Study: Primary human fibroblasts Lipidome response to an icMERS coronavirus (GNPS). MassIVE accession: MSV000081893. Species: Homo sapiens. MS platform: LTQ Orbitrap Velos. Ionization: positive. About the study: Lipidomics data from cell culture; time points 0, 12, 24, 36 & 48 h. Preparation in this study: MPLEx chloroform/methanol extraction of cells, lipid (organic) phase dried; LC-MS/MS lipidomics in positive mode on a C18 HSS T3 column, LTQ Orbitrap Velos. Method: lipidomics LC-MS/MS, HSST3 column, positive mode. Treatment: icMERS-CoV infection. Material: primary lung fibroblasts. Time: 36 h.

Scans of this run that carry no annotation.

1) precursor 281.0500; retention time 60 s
productMz=123.136; int=8
productMz=191.159; int=6
productMz=193.146; int=8
productMz=206.799; int=5
productMz=210.221; int=6
productMz=221.227; int=13
productMz=223.093; int=8
productMz=235.221; int=16
productMz=245.268; int=26
productMz=263.221; int=100

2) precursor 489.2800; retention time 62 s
productMz=327.297; int=23
productMz=328.221; int=44
productMz=415.213; int=20
productMz=429.161; int=38
productMz=431.239; int=16
productMz=445.262; int=24
productMz=446.061; int=15
productMz=471.248; int=100
productMz=472.280; int=64
productMz=481.131; int=19

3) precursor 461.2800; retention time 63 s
productMz=345.134; int=24
productMz=385.351; int=28
productMz=387.330; int=22
productMz=389.050; int=29
productMz=401.268; int=28
productMz=402.284; int=20
productMz=403.346; int=23
productMz=417.197; int=24
productMz=443.194; int=100
productMz=444.190; int=84

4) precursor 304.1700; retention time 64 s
productMz=167.162; int=9
productMz=192.105; int=15
productMz=200.200; int=13
productMz=228.000; int=9
productMz=243.244; int=7
productMz=259.246; int=15
productMz=260.040; int=11
productMz=261.055; int=19
productMz=286.335; int=24
productMz=287.198; int=100

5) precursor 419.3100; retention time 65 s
productMz=85.068; int=12
productMz=275.241; int=46
productMz=293.273; int=26
productMz=356.094; int=13
productMz=359.241; int=23
productMz=360.312; int=11
productMz=383.409; int=13
productMz=391.383; int=12
productMz=401.241; int=100
productMz=402.169; int=19

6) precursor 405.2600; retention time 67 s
productMz=275.194; int=15
productMz=286.939; int=29
productMz=345.190; int=19
productMz=347.119; int=26
productMz=359.140; int=14
productMz=360.919; int=34
productMz=361.974; int=15
productMz=369.326; int=18
productMz=387.202; int=100
productMz=388.240; int=65

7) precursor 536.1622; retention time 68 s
productMz=149.044; int=51
productMz=167.055; int=16
productMz=221.084; int=10
productMz=223.063; int=10
productMz=281.050; int=58
productMz=299.061; int=100
productMz=341.017; int=8
productMz=344.975; int=21
productMz=359.027; int=17
productMz=415.035; int=45

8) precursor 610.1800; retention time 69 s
productMz=149.044; int=11
productMz=221.084; int=20
productMz=239.094; int=13
productMz=281.050; int=10
productMz=285.009; int=15
productMz=299.061; int=17
productMz=355.069; int=100
productMz=400.983; int=7
productMz=415.035; int=10
productMz=418.994; int=5

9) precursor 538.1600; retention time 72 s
productMz=149.044; int=86
productMz=151.041; int=23
productMz=281.050; int=49
productMz=282.051; int=23
productMz=283.047; int=60
productMz=299.061; int=91
productMz=300.061; int=42
productMz=301.058; int=100
productMz=346.973; int=28
productMz=417.033; int=79

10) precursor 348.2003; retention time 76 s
productMz=156.927; int=8
productMz=168.956; int=15
productMz=260.285; int=6
productMz=285.118; int=10
productMz=289.080; int=10
productMz=303.166; int=11
productMz=306.889; int=9
productMz=313.160; int=33
productMz=330.203; int=41
productMz=331.238; int=100

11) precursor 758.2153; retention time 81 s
productMz=149.044; int=65
productMz=221.083; int=30
productMz=225.042; int=31
productMz=239.094; int=24
productMz=281.050; int=54
productMz=299.061; int=100
productMz=341.017; int=37
productMz=355.069; int=39
productMz=359.027; int=77
productMz=415.035; int=49

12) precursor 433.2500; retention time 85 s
productMz=98.984; int=100
productMz=208.952; int=23
productMz=210.949; int=32
productMz=212.946; int=3
productMz=320.919; int=6
productMz=322.914; int=4
productMz=433.256; int=4

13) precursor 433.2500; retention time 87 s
productMz=319.059; int=15
productMz=320.955; int=100
productMz=322.012; int=10
productMz=323.009; int=79
productMz=345.003; int=10
productMz=373.151; int=13
productMz=389.047; int=11
productMz=397.220; int=10
productMz=415.125; int=32
productMz=416.228; int=24

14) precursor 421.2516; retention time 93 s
productMz=307.161; int=11
productMz=333.132; int=16
productMz=359.135; int=10
productMz=361.021; int=47
productMz=363.260; int=28
productMz=377.244; int=11
productMz=385.332; int=16
productMz=390.115; int=9
productMz=403.185; int=100
productMz=404.166; int=41

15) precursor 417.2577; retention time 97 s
productMz=329.093; int=33
productMz=343.311; int=25
productMz=354.936; int=22
productMz=357.138; int=59
productMz=358.958; int=23
productMz=373.069; int=28
productMz=381.321; int=33
productMz=382.327; int=24
productMz=399.173; int=100
productMz=400.184; int=56

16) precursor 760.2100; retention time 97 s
productMz=149.044; int=78
productMz=281.050; int=55
productMz=299.061; int=100
productMz=300.061; int=36
productMz=301.057; int=46
productMz=355.067; int=38
productMz=359.027; int=51
productMz=361.024; int=41
productMz=417.033; int=50
productMz=431.085; int=32

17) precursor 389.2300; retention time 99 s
productMz=273.251; int=11
productMz=279.192; int=15
productMz=329.174; int=13
productMz=329.994; int=11
productMz=331.174; int=13
productMz=342.269; int=12
productMz=345.125; int=13
productMz=353.196; int=15
productMz=371.227; int=100
productMz=372.281; int=89

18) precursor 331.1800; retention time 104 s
productMz=253.076; int=76
productMz=255.063; int=47
productMz=271.187; int=35
productMz=273.081; int=23
productMz=285.267; int=20
productMz=286.055; int=26
productMz=287.144; int=27
productMz=295.041; int=22
productMz=313.308; int=100
productMz=314.220; int=21

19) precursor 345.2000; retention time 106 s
productMz=197.249; int=25
productMz=213.120; int=21
productMz=271.115; int=24
productMz=283.135; int=11
productMz=285.112; int=31
productMz=295.187; int=9
productMz=303.171; int=20
productMz=309.354; int=23
productMz=327.153; int=100
productMz=328.281; int=44

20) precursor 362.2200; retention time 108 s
productMz=157.093; int=8
productMz=232.145; int=18
productMz=285.240; int=16
productMz=308.957; int=7
productMz=317.100; int=11
productMz=321.111; int=8
productMz=326.323; int=10
productMz=327.198; int=32
productMz=344.172; int=15
productMz=345.144; int=100

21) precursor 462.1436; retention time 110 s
productMz=278.238; int=4
productMz=375.213; int=5
productMz=379.209; int=4
productMz=400.330; int=6
productMz=403.150; int=8
productMz=405.157; int=5
productMz=419.130; int=11
productMz=428.256; int=5
productMz=445.362; int=30
productMz=446.158; int=100

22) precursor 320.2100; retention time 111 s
productMz=99.076; int=10
productMz=127.092; int=11
productMz=159.177; int=10
productMz=211.006; int=11
productMz=275.204; int=23
productMz=278.992; int=20
productMz=285.113; int=19
productMz=302.192; int=27
productMz=303.258; int=100
productMz=320.207; int=9

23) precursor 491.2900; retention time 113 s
productMz=329.008; int=31
productMz=371.415; int=21
productMz=375.216; int=23
productMz=403.328; int=23
productMz=431.460; int=47
productMz=433.347; int=32
productMz=447.069; int=43
productMz=455.319; int=22
productMz=473.207; int=100
productMz=474.395; int=45

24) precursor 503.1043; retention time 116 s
productMz=221.140; int=12
productMz=281.064; int=100
productMz=341.087; int=10
productMz=373.233; int=11
productMz=415.191; int=30
productMz=443.247; int=12
productMz=459.063; int=11
productMz=467.536; int=9
productMz=485.241; int=32
productMz=486.312; int=13

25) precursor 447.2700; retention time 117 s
productMz=289.148; int=10
productMz=307.263; int=5
productMz=343.169; int=5
productMz=387.173; int=6
productMz=389.291; int=3
productMz=429.191; int=13
productMz=430.190; int=12
productMz=431.209; int=100

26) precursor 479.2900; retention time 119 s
productMz=281.045; int=12
productMz=416.510; int=11
productMz=417.367; int=15
productMz=419.204; int=33
productMz=421.308; int=22
productMz=435.335; int=15
productMz=438.190; int=9
productMz=444.368; int=10
productMz=461.300; int=100
productMz=462.513; int=38

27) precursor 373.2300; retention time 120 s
productMz=263.174; int=14
productMz=285.177; int=11
productMz=311.252; int=19
productMz=313.019; int=25
productMz=327.305; int=10
productMz=329.148; int=37
productMz=337.189; int=17
productMz=355.198; int=100
productMz=356.230; int=31
productMz=357.096; int=41

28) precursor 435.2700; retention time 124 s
productMz=98.984; int=100
productMz=100.120; int=3
productMz=100.988; int=4
productMz=208.951; int=8
productMz=210.949; int=31
productMz=212.946; int=11
productMz=236.272; int=3
productMz=310.973; int=4
productMz=322.916; int=8
productMz=429.161; int=4

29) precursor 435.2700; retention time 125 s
productMz=320.952; int=42
productMz=322.919; int=100
productMz=324.941; int=45
productMz=347.325; int=9
productMz=375.265; int=22
productMz=377.211; int=15
productMz=399.304; int=15
productMz=400.310; int=16
productMz=417.290; int=46
productMz=418.020; int=11

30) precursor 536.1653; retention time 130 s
productMz=149.045; int=49
productMz=167.055; int=15
productMz=221.084; int=10
productMz=223.063; int=9
productMz=281.051; int=55
productMz=299.061; int=100
productMz=341.017; int=8
productMz=344.975; int=21
productMz=359.028; int=16
productMz=415.035; int=44

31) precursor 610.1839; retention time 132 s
productMz=149.044; int=15
productMz=221.084; int=24
productMz=239.094; int=16
productMz=281.050; int=12
productMz=285.009; int=27
productMz=299.061; int=22
productMz=355.069; int=100
productMz=400.984; int=10
productMz=415.035; int=11
productMz=418.994; int=7

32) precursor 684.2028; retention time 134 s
productMz=149.044; int=27
productMz=221.083; int=33
productMz=225.042; int=29
productMz=239.094; int=20
productMz=285.009; int=19
productMz=299.061; int=17
productMz=341.017; int=48
productMz=355.069; int=53
productMz=359.027; int=100
productMz=429.087; int=34

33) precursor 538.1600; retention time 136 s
productMz=149.044; int=100
productMz=151.041; int=28
productMz=167.055; int=33
productMz=281.050; int=53
productMz=283.047; int=58
productMz=299.061; int=83
productMz=300.061; int=37
productMz=301.058; int=98
productMz=346.972; int=43
productMz=417.033; int=31

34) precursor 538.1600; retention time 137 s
productMz=281.077; int=7
productMz=282.121; int=4
productMz=283.108; int=11
productMz=505.202; int=33
productMz=520.280; int=7
productMz=521.219; int=100

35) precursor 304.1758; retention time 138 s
productMz=110.115; int=18
productMz=121.013; int=6
productMz=177.203; int=9
productMz=191.043; int=6
productMz=241.193; int=8
productMz=244.134; int=10
productMz=260.111; int=9
productMz=263.134; int=11
productMz=286.271; int=35
productMz=287.194; int=100

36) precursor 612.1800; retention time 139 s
productMz=149.044; int=24
productMz=221.083; int=27
productMz=239.094; int=16
productMz=285.009; int=24
productMz=287.006; int=19
productMz=299.061; int=20
productMz=301.058; int=17
productMz=355.069; int=65
productMz=356.069; int=42
productMz=357.066; int=100

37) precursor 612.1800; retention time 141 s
productMz=223.128; int=3
productMz=281.065; int=4
productMz=355.114; int=52
productMz=356.078; int=39
productMz=357.080; int=100
productMz=371.123; int=4
productMz=373.119; int=6
productMz=579.202; int=10
productMz=593.984; int=5
productMz=595.195; int=8

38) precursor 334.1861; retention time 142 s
productMz=101.081; int=36
productMz=113.050; int=28
productMz=149.045; int=24
productMz=167.150; int=25
productMz=169.049; int=42
productMz=171.025; int=39
productMz=275.082; int=16
productMz=299.120; int=24
productMz=316.239; int=56
productMz=317.220; int=100

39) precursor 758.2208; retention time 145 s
productMz=149.044; int=84
productMz=221.083; int=34
productMz=225.042; int=40
productMz=281.050; int=55
productMz=285.009; int=30
productMz=299.061; int=100
productMz=341.017; int=31
productMz=344.975; int=35
productMz=359.027; int=72
productMz=415.035; int=26

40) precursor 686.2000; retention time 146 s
productMz=149.044; int=43
productMz=221.083; int=50
productMz=341.016; int=45
productMz=343.014; int=42
productMz=355.069; int=49
productMz=357.066; int=61
productMz=359.027; int=78
productMz=360.027; int=49
productMz=361.025; int=100
productMz=431.085; int=47

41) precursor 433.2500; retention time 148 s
productMz=98.984; int=100
productMz=208.952; int=14
productMz=210.949; int=19

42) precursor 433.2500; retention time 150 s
productMz=208.988; int=11
productMz=210.975; int=16
productMz=319.033; int=18
productMz=320.990; int=99
productMz=322.962; int=100
productMz=335.144; int=19
productMz=343.114; int=12
productMz=398.406; int=10
productMz=415.216; int=27
productMz=416.307; int=28

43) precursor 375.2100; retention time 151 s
productMz=255.083; int=9
productMz=263.066; int=10
productMz=265.279; int=8
productMz=277.023; int=12
productMz=322.255; int=11
productMz=329.243; int=20
productMz=331.196; int=71
productMz=340.375; int=9
productMz=357.243; int=100
productMz=358.245; int=49

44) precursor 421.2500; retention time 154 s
productMz=358.272; int=11
productMz=361.320; int=15
productMz=385.196; int=11
productMz=386.276; int=9
productMz=389.319; int=9
productMz=403.324; int=100
productMz=404.308; int=55
productMz=412.229; int=27
productMz=412.951; int=9
productMz=421.247; int=46

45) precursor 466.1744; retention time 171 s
productMz=409.204; int=7
productMz=410.180; int=5
productMz=447.445; int=3
productMz=448.521; int=14
productMz=449.232; int=100
productMz=457.156; int=16
productMz=457.873; int=7

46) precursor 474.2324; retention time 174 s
productMz=216.087; int=59
productMz=260.092; int=65
productMz=393.309; int=7
productMz=397.208; int=8
productMz=411.122; int=22
productMz=429.280; int=17
productMz=439.274; int=30
productMz=456.377; int=26
productMz=457.280; int=100
productMz=465.782; int=48

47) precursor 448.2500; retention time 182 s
productMz=97.058; int=11
productMz=115.020; int=13
productMz=123.028; int=15
productMz=157.043; int=13
productMz=169.008; int=23
productMz=318.154; int=48
productMz=385.223; int=14
productMz=413.218; int=38
productMz=430.328; int=48
productMz=431.242; int=100

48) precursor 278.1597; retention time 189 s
productMz=164.109; int=18
productMz=174.216; int=19
productMz=196.148; int=25
productMz=218.155; int=14
productMz=232.170; int=23
productMz=234.179; int=15
productMz=243.231; int=31
productMz=246.163; int=19
productMz=260.249; int=100
productMz=261.223; int=26

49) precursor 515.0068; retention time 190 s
productMz=104.992; int=36
productMz=186.995; int=100
productMz=268.997; int=52

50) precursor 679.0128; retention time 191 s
productMz=104.992; int=10
productMz=186.995; int=44
productMz=268.997; int=100

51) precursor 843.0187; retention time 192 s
productMz=515.057; int=20
productMz=597.150; int=5
productMz=679.077; int=100
productMz=761.084; int=37

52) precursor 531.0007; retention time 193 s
productMz=104.992; int=10
productMz=144.984; int=17
productMz=186.994; int=21
productMz=202.968; int=3
productMz=226.987; int=100
productMz=268.998; int=22

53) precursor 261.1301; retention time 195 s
productMz=164.970; int=16
productMz=170.167; int=22
productMz=179.218; int=68
productMz=201.183; int=24
productMz=202.203; int=18
productMz=215.180; int=41
productMz=228.254; int=20
productMz=229.150; int=26
productMz=243.265; int=100
productMz=244.203; int=87

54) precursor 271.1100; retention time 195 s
productMz=104.992; int=4
productMz=123.041; int=10
productMz=125.021; int=7
productMz=128.953; int=100
productMz=137.057; int=7
productMz=140.143; int=6
productMz=189.050; int=4
productMz=197.078; int=40
productMz=213.022; int=6
productMz=271.113; int=60

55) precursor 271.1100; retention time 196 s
productMz=123.101; int=8
productMz=125.122; int=7
productMz=137.032; int=36
productMz=140.162; int=7
productMz=188.985; int=15
productMz=197.084; int=100
productMz=211.112; int=7
productMz=225.122; int=8
productMz=239.137; int=14
productMz=253.201; int=59

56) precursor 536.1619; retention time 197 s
productMz=149.045; int=50
productMz=167.055; int=15
productMz=221.084; int=10
productMz=223.063; int=11
productMz=281.051; int=58
productMz=299.061; int=100
productMz=341.017; int=8
productMz=344.976; int=21
productMz=359.028; int=16
productMz=415.036; int=44

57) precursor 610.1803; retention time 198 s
productMz=149.044; int=16
productMz=221.084; int=24
productMz=239.094; int=16
productMz=281.050; int=12
productMz=285.009; int=26
productMz=299.061; int=21
productMz=355.069; int=100
productMz=400.984; int=11
productMz=415.036; int=11
productMz=418.994; int=7

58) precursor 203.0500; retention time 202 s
productMz=143.025; int=100
productMz=144.079; int=87
productMz=145.158; int=15
productMz=146.033; int=15
productMz=147.136; int=27
productMz=161.067; int=9
productMz=163.066; int=9
productMz=179.111; int=10
productMz=185.090; int=95
productMz=186.149; int=59

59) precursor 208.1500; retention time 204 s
productMz=114.049; int=9
productMz=126.116; int=20
productMz=132.068; int=100
productMz=133.043; int=6
productMz=146.153; int=20
productMz=150.134; int=23
productMz=152.141; int=5
productMz=180.020; int=8
productMz=190.121; int=64
productMz=191.222; int=22

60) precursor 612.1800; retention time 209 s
productMz=149.044; int=25
productMz=221.083; int=30
productMz=239.094; int=16
productMz=285.009; int=26
productMz=287.005; int=22
productMz=299.061; int=16
productMz=301.058; int=15
productMz=355.068; int=62
productMz=356.069; int=37
productMz=357.066; int=100
